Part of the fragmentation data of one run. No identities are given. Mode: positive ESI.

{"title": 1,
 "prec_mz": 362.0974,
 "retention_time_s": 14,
 "x": [85.0295,97.0282,127.0389,145.0494,185.0430,191.0383,203.0526,204.0559,219.0179,261.0295],
 "I": [68,37,142,103,238,35,999,35,31,31]}

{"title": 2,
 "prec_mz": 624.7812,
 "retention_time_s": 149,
 "x": [477.9873,540.0050,558.0146,622.0278,623.0298],
 "I": [41,102,34,999,174]}

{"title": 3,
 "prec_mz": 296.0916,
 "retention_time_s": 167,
 "x": [84.0440,130.0333,130.0491,135.0783,142.0323,145.0607,147.0417,149.0425,153.0665,156.0636,158.0267,161.0592,162.0656,163.0731,168.0580,177.0361,179.0495,180.0228,181.0299,181.0552,182.0265,193.0281,194.0373,195.0434,196.0536,196.9715,197.0606,205.0639,213.0032,213.9991,220.0515,227.0206,229.0323,238.0877,241.0329,253.0350],
 "I": [324,185,327,100,107,93,187,88,106,82,143,194,248,124,92,125,135,125,557,83,140,141,191,167,999,86,269,100,170,186,89,177,87,227,426,100]}

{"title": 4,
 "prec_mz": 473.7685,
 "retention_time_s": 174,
 "x": [84.0450,91.0534,119.0483,129.0645,129.1008,132.1005,136.0746,137.0770,147.0436,169.1334,171.1117,181.0961,182.0968,197.1265,203.1373,239.1115,239.1499,240.1318,254.1492,268.1632,275.0993,292.1275,367.2080,399.2595],
 "I": [31,39,57,48,202,147,999,107,111,223,31,170,33,140,67,51,90,151,33,98,35,92,31,64]}

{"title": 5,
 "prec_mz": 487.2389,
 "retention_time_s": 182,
 "x": [91.0543,115.0861,119.0476,120.0799,129.1009,136.0742,137.0777,147.0433,165.0539,181.0958,182.0795,198.1219,226.1166,239.1474,240.1330,247.1057,292.1263,293.1139,369.1917,387.2008,390.1637,404.2284,407.1889],
 "I": [53,32,71,59,161,999,94,87,49,142,62,47,92,73,59,35,121,62,31,36,97,40,85]}

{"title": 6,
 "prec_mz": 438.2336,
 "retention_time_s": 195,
 "x": [119.0486,129.1366,147.0422,148.0458,203.1164,204.0992,205.1030,218.1149,221.1259,275.1721,276.1750,292.1987,293.2034,438.2342],
 "I": [61,45,999,130,53,699,85,36,73,215,35,366,78,60]}

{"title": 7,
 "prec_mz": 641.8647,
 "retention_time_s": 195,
 "x": [70.0646,129.1018,130.0477,147.0744,173.1250,201.1192,216.0957,227.1017,244.1263,245.1291,303.1279,503.2400],
 "I": [58,40,51,230,159,94,61,83,999,172,50,32]}

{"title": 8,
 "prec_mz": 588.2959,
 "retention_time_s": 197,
 "x": [70.0654,120.0791,166.0838,167.0875,169.1314,170.1348,181.0953,197.1258,198.1297,199.1040,209.0896,210.0944,227.0975,233.1266,261.1198,263.1363,264.1392,298.1721,308.1582,326.1667,327.1727,374.1694,375.1682,392.1773,393.1829,588.2950],
 "I": [96,72,285,42,866,92,173,701,84,32,224,30,31,38,30,999,176,38,33,629,124,92,31,105,32,201]}

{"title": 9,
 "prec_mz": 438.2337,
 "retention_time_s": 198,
 "x": [119.0476,147.0419,148.0452,203.1146,204.0991,205.1028,218.1143,221.1257,274.1877,275.1721,276.1768,292.1986,293.2014,438.2346],
 "I": [80,999,102,47,604,82,32,62,39,156,38,335,67,75]}

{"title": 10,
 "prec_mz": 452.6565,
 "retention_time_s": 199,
 "x": [84.0801,104.0517,110.0679,120.0797,129.1000,130.0643,131.0655,132.0775,136.0754,155.0807,159.0890,160.0926,170.0584,173.0914,175.0894,188.0685,202.0156,217.0371,226.1540,231.1190,235.9976,238.1156,267.0755,293.1038,302.1079,307.1041,310.1704,324.1009,338.1985,338.6997,360.1220,395.1422,407.2242,431.1197,443.6581,452.6505],
 "I": [49,161,144,88,349,405,54,179,78,83,999,114,50,67,59,133,175,353,196,135,80,44,42,82,131,69,122,77,47,51,77,156,65,42,46,50]}

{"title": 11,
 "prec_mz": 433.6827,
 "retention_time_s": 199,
 "x": [119.0480,132.0837,136.0743,146.0581,147.0422,159.0887,167.0798,188.0688,189.0721,203.1161,204.0995,205.0984,221.1252,224.1012,274.1877,275.1720,292.1984],
 "I": [79,31,166,92,999,58,37,206,32,51,710,32,75,38,30,256,437]}

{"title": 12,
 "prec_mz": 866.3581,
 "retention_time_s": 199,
 "x": [136.0735,157.0938,185.0893,187.0679,205.0947,224.0994,242.1097,259.1395,285.1528,313.1473,314.1501,331.1578,350.1307,420.1810,428.1731,447.1840,499.2181,517.2344,518.2372,519.2390,591.2357,634.2787,662.2690,663.2728,680.2936,681.2982,866.3563],
 "I": [195,48,58,33,115,45,142,42,103,360,62,31,102,38,33,36,76,999,312,65,39,36,160,61,109,46,125]}

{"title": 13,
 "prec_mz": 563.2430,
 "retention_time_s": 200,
 "x": [86.0959,120.0790,121.0828,136.0737,137.0768,165.0523,182.0791,191.0823,207.1100,208.1130,235.1047,283.1407,329.1456,330.1488],
 "I": [36,999,102,826,88,33,137,34,618,83,237,95,260,60]}

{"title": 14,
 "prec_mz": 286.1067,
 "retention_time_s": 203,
 "x": [107.0840,117.0684,123.0420,124.0488,135.0783,136.0840,139.0191,140.9984,149.0569,151.0552,155.0142,163.0727,164.0803,165.0837,169.0651,179.0506,197.0604,198.0636],
 "I": [55,38,95,42,305,36,40,62,101,81,99,999,901,91,55,78,577,49]}

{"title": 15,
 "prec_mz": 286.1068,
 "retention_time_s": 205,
 "x": [107.0830,111.0241,115.0533,123.0421,124.0508,127.0193,135.0787,136.0830,140.9992,149.0566,151.0539,155.0123,163.0729,164.0272,164.0804,165.0866,169.0654,179.0480,197.0593,198.0630],
 "I": [60,30,32,85,45,38,263,37,52,131,57,83,999,33,831,76,43,61,406,40]}

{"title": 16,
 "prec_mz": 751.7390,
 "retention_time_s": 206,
 "x": [86.0953,175.0879,181.0943,182.0793,187.1413,188.1000,199.1037,203.0814,215.1350,216.0938,233.1457,234.1492,253.1140,316.1649,329.1765,330.1615,347.1871,426.2281,583.8049,626.3405,640.3481,640.8449,641.3470,674.3577,708.0440,708.3767,730.3876,739.3947,739.8981,740.3928,741.3825,745.4006,745.7343,746.0670,746.4007,751.7433],
 "I": [412,519,211,217,162,202,201,999,217,296,494,122,160,267,401,263,169,199,202,119,359,168,253,141,171,163,126,149,128,118,133,142,310,214,233,139]}

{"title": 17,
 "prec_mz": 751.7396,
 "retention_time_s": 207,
 "x": [86.0954,104.0510,129.1013,132.0993,171.0753,175.0874,181.0939,182.0801,187.1418,188.1011,199.1036,203.0820,204.0826,215.1344,216.0943,233.1455,284.1564,294.1768,316.1652,323.2034,329.1775,330.1655,347.1884,426.2293,583.8016,584.3047,626.3411,640.3491,640.8440,641.3420,708.0396,739.3888,741.3836,745.7321,746.0679,746.3995],
 "I": [425,104,125,145,112,430,180,108,237,283,205,999,118,136,359,610,154,119,200,154,469,208,157,187,141,126,146,357,228,201,137,193,130,229,172,170]}

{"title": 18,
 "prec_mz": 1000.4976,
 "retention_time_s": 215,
 "x": [86.0956,171.1098,189.0830,199.1045,203.0810,219.1301,306.1602,316.1628,369.1726,399.1802,429.1905,435.2007,500.2277,599.2931,674.0237,692.3214,701.7039,702.0364,707.7025,708.0389,708.3762,708.7095,769.0778,769.4115,769.7430,797.9220,798.4233,860.1088,860.4437,860.7751,861.1082,861.4453,886.3966,953.5060,954.0067,985.4746],
 "I": [279,194,417,295,563,660,285,279,234,224,268,255,416,227,192,200,274,326,444,407,284,188,221,331,203,395,471,638,999,681,433,189,189,204,190,211]}

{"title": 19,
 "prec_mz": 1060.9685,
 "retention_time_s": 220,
 "x": [188.0985,216.0938,219.1297,227.0973,228.1287,268.1598,315.1615,316.1474,324.1498,333.1710,411.1785,415.2104,437.2333,446.2521,524.2634,551.2725,599.2574,652.3174,653.3085,672.3446,751.3827,752.3732,769.3943,770.4002,771.4017,825.3423,856.4253,857.4253,923.3278,924.4136,925.4205,985.4651,1001.9348,1022.3907,1023.3923,1051.9635],
 "I": [56,179,164,71,57,87,151,58,225,228,95,79,98,82,70,168,93,77,84,86,66,108,999,399,112,56,278,139,88,168,82,99,62,271,95,70]}

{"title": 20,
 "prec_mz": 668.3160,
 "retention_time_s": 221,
 "x": [70.0648,120.0781,136.0729,197.1238,199.1036,200.1057,227.0980,228.1002,243.1292,261.1391,283.1383,284.1424,311.1320,340.1811,358.1904,359.1929,521.2488],
 "I": [50,124,210,31,356,34,512,74,221,106,180,40,48,50,999,228,45]}

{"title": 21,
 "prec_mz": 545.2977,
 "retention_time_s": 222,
 "x": [72.0801,86.0944,129.0986,130.0617,132.0789,132.1001,136.0737,159.0883,160.0910,170.0563,171.0580,181.0551,182.1276,183.1089,184.1074,187.0840,188.0846,199.1074,200.1342,204.1075,215.1150,216.1214,217.1275,225.0910,227.1010,228.1158,245.1199,261.1193,287.1455,298.1131,315.1372,316.1385,326.1598,341.2108,351.1941,414.2029],
 "I": [37,62,38,182,94,84,42,999,188,366,80,66,59,101,49,210,57,65,92,341,82,43,94,51,96,39,37,39,62,259,335,57,51,136,63,43]}

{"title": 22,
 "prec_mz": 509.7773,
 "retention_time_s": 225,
 "x": [86.0951,112.0853,120.0791,138.0871,141.1000,155.1145,175.1165,183.1094,194.0761,199.0666,200.1339,211.1045,216.0930,226.0767,227.0611,228.1294,244.0881,245.0901,253.1599,263.1315,288.1974,294.1397,305.1534,306.1578,322.1801,323.0964,324.0748,339.1600,340.1485,341.1040,357.1684,358.1288,359.1299,401.2754,435.2628,436.2668],
 "I": [999,120,148,144,230,210,257,814,114,147,720,449,286,286,249,610,990,180,315,116,173,167,432,155,533,119,125,148,147,161,176,324,143,161,517,184]}

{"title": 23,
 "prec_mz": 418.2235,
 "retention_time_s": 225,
 "x": [84.0441,86.0945,129.0651,132.0984,136.0722,137.0759,171.1089,193.0909,197.1231,221.0894,242.1471,243.1281,334.1702],
 "I": [90,192,41,111,999,85,111,34,142,65,33,157,137]}

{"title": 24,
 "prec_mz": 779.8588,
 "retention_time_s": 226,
 "x": [70.0647,120.0784,136.0723,137.0769,157.0939,166.0823,167.0803,183.1447,185.0878,211.1398,230.1072,235.1393,236.1412,253.1124,263.1337,268.1587,287.1296,332.1538,350.1639,351.1673,352.1685,360.1844,369.2073,386.2333,421.1999,422.2001,479.2504,497.2625,498.2630,632.3314,640.2928,660.3233,661.3221,743.3583,759.3890,761.3679],
 "I": [71,89,276,38,142,150,43,109,295,89,35,278,38,206,150,92,41,70,999,249,58,45,90,34,74,32,52,132,48,41,40,83,37,31,32,32]}

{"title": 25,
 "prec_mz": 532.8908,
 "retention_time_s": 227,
 "x": [70.0639,84.0435,101.0703,119.0437,120.0787,129.0994,136.0724,137.0766,165.0532,182.0772,183.1461,207.1086,235.1393,236.1431,244.1242,254.1160,268.1607,292.1259,293.1039,331.1510,351.1443,364.1493,373.1600,377.6561,378.1546,399.6604,400.1697,400.6739,409.1444,413.6511,421.6799,435.6648,444.2332,457.6700,458.1757,527.1386],
 "I": [49,94,33,37,268,97,999,120,39,95,152,36,295,42,40,39,41,43,42,36,34,43,36,60,34,121,76,39,34,45,65,54,37,146,36,44]}

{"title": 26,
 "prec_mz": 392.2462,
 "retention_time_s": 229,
 "x": [86.0950,120.0780,121.0811,233.1595,245.1808],
 "I": [153,999,95,174,47]}

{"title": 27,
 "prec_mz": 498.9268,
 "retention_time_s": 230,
 "x": [70.0643,84.0795,103.0517,120.0781,121.0817,129.0988,141.0977,169.0930,186.1181,199.1022,217.1288,219.1438,220.1486,222.1188,227.0978,228.1001,240.1274,245.1227,247.1385,248.1414,258.1378,276.1486,315.1568,316.1578,318.1726,326.1616,333.1843,374.1650,404.2422,445.2334,461.2621,462.2260,467.2475,467.7496],
 "I": [82,31,37,999,102,345,130,130,165,132,252,343,62,46,300,38,50,116,176,30,82,64,38,35,33,115,52,37,39,35,98,35,82,33]}

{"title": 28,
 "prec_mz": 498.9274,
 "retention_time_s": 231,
 "x": [70.0642,84.0786,103.0530,120.0779,121.0803,129.0992,130.0859,141.0990,147.1097,169.0930,186.1195,199.1021,201.1175,217.1286,219.1432,220.1459,222.1184,227.0973,228.0985,240.1293,245.1229,247.1380,258.1377,276.1494,316.1614,318.1735,326.1635,333.1826,374.1609,404.2410,461.2618,462.2197,462.2604,467.2486,473.2293],
 "I": [87,55,35,999,106,241,31,130,46,118,129,149,45,275,386,68,34,242,39,39,130,171,67,36,39,34,101,43,32,39,92,40,30,73,30]}

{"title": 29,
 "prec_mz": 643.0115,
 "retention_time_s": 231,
 "x": [84.0418,86.0953,101.0687,127.0842,129.1001,136.0728,137.0765,155.0793,175.1139,181.0913,183.1452,187.1387,211.1391,215.1346,240.1661,249.1550,250.1540,266.1061,267.1115,268.1610,277.1503,292.1231,310.2083,339.2336,351.1955,367.2241,378.1959,379.1887,399.1593,462.2245,464.7443,465.2452,478.2564,530.3333,531.3290,628.3399],
 "I": [76,129,109,92,128,999,93,295,128,85,214,88,173,84,146,471,100,89,84,168,171,94,92,88,217,108,84,91,78,77,192,131,76,192,103,90]}

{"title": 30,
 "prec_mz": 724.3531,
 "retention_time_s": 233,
 "x": [86.0942,120.0781,132.0983,169.1297,173.1249,187.1395,197.1237,198.0829,201.1183,215.1335,216.0948,217.1280,231.0919,233.1446,234.1478,245.1234,285.1127,303.1213,326.1641,327.1618,328.1602,346.1676,391.6788,423.2156,457.1975,475.2096,542.7394,543.2366,543.7402,551.7427,552.2482,570.2796,653.3124,658.8133,659.3097,671.3245],
 "I": [262,132,156,593,124,191,500,125,133,273,157,179,112,999,182,132,185,112,759,147,155,174,123,116,222,217,278,231,107,163,90,158,127,128,154,180]}

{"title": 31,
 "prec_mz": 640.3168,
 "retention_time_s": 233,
 "x": [70.0654,115.0831,120.0777,121.0818,129.0996,136.0731,141.0972,159.0849,166.0484,169.0934,199.1034,214.0820,217.1283,218.1309,219.1085,219.1450,220.1456,227.1000,245.1204,247.1379,248.1442,280.1095,299.1535,316.1596,318.1718,326.1651,374.1650,454.1467,473.2244,555.7842,556.2864,556.7806,570.7911,571.2938,572.2908,580.3008],
 "I": [101,63,999,135,98,175,112,93,84,228,149,64,414,57,57,697,129,335,159,562,88,93,72,99,85,167,80,57,61,157,140,84,66,147,60,81]}

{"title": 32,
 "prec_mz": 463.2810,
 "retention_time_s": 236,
 "x": [86.0950,120.0777,121.0813,191.1130,192.1168,219.1075,220.1110,233.1587,245.1802,246.1838],
 "I": [184,999,102,825,132,412,64,108,219,31]}

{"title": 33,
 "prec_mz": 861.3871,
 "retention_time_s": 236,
 "x": [70.0643,120.0776,136.0723,157.0932,166.0825,183.1447,185.0874,211.1401,253.1118,268.1603,299.1322,300.1363,327.1264,328.1297,332.1534,350.1631,351.1671,352.1678,369.2049,421.1989,426.1931,427.1953,479.2484,497.2604,636.3265,637.2684,660.3201,794.3906],
 "I": [34,41,192,111,57,45,238,37,162,43,372,77,512,115,48,999,210,37,49,94,148,45,35,91,31,35,59,36]}

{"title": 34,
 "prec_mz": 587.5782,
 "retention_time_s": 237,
 "x": [70.0641,91.0517,119.0452,120.0777,136.0723,137.0750,183.1430,219.1438,227.0972,235.1386,299.1321,300.1323,327.1270,399.6676,421.6796,435.6621,457.6715,458.1739,471.2124,572.2222],
 "I": [31,35,50,164,999,84,41,61,39,66,307,55,97,57,32,47,75,38,36,33]}

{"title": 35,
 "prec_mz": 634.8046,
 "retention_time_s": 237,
 "x": [70.0647,120.0773,121.0822,130.0637,136.0710,147.0714,159.0872,211.1166,243.0998,246.1387,247.1421,256.1385,279.1278,284.1310,342.1766,484.2463,502.2439,503.2470,520.2598,521.2581,529.2642,536.2228,537.2302,538.2213,542.2370,554.2335,555.2350,584.3839,612.3683],
 "I": [44,59,40,41,43,130,75,48,51,62,42,106,353,74,46,48,44,58,204,57,60,999,337,77,81,93,47,55,89]}

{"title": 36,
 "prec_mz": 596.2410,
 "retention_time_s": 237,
 "x": [126.0191,136.0711,159.1130,185.1277,199.1435,208.0579,209.1281,213.1595,227.1376,227.1721,241.1895,295.1990,295.2346,299.1329,319.2361,320.2396,337.2440,338.2495,352.1489,462.2573,463.2591,464.2581,480.2637],
 "I": [127,94,43,31,62,127,42,55,119,47,36,38,36,60,137,52,474,155,30,999,362,73,42]}

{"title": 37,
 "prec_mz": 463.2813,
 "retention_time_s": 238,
 "x": [86.0949,120.0779,121.0809,191.1135,192.1172,219.1075,220.1101,233.1591,245.1803],
 "I": [224,999,89,696,99,228,44,70,138]}

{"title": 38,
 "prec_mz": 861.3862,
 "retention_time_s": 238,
 "x": [70.0647,136.0724,157.0934,166.0819,183.1430,185.0877,211.1401,253.1115,268.1581,299.1322,300.1353,327.1261,328.1296,332.1517,350.1626,351.1667,352.1665,369.2052,421.1971,426.1921,427.1960,451.1749,497.2611,637.2648,660.3218,761.3649],
 "I": [38,230,114,54,46,229,35,161,39,449,85,529,135,45,999,227,42,64,89,150,46,34,76,38,66,31]}

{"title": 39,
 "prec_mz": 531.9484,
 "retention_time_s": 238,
 "x": [70.0643,72.0797,84.0793,103.0522,120.0778,121.0803,126.0195,129.0990,141.0987,169.0931,186.1197,199.1030,201.1201,217.1286,218.1313,219.1437,220.1472,227.0976,228.1013,240.1273,245.1232,246.1752,247.1382,248.1402,298.1473,316.1571,326.1635,333.1848,374.1604,445.2350,458.2401,462.2263,473.2260,480.2665,516.7773,517.2783],
 "I": [85,36,44,44,999,102,34,373,154,229,157,164,36,407,49,583,88,363,64,121,115,100,213,32,35,46,145,66,48,40,36,76,38,38,114,74]}

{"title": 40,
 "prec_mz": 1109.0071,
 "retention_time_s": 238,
 "x": [86.0947,183.1449,184.1035,203.0620,205.0921,211.1392,212.0976,212.1416,213.1006,309.1487,316.1422,318.1746,394.2386,413.1928,415.2242,416.2281,422.2316,527.2354,528.2343,546.2606,624.2850,737.3643,738.3653,845.3911,845.8928,846.3920,848.8987,942.4267,950.9360,951.4383,951.9371,952.4406,1006.4648,1007.4725,1007.9706,1109.0068],
 "I": [57,166,75,39,43,296,423,39,49,54,102,74,52,71,999,228,130,121,35,116,52,84,36,104,65,41,42,35,407,287,176,81,46,42,37,595]}

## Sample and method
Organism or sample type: Mus musculus
Mass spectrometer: impact
Method: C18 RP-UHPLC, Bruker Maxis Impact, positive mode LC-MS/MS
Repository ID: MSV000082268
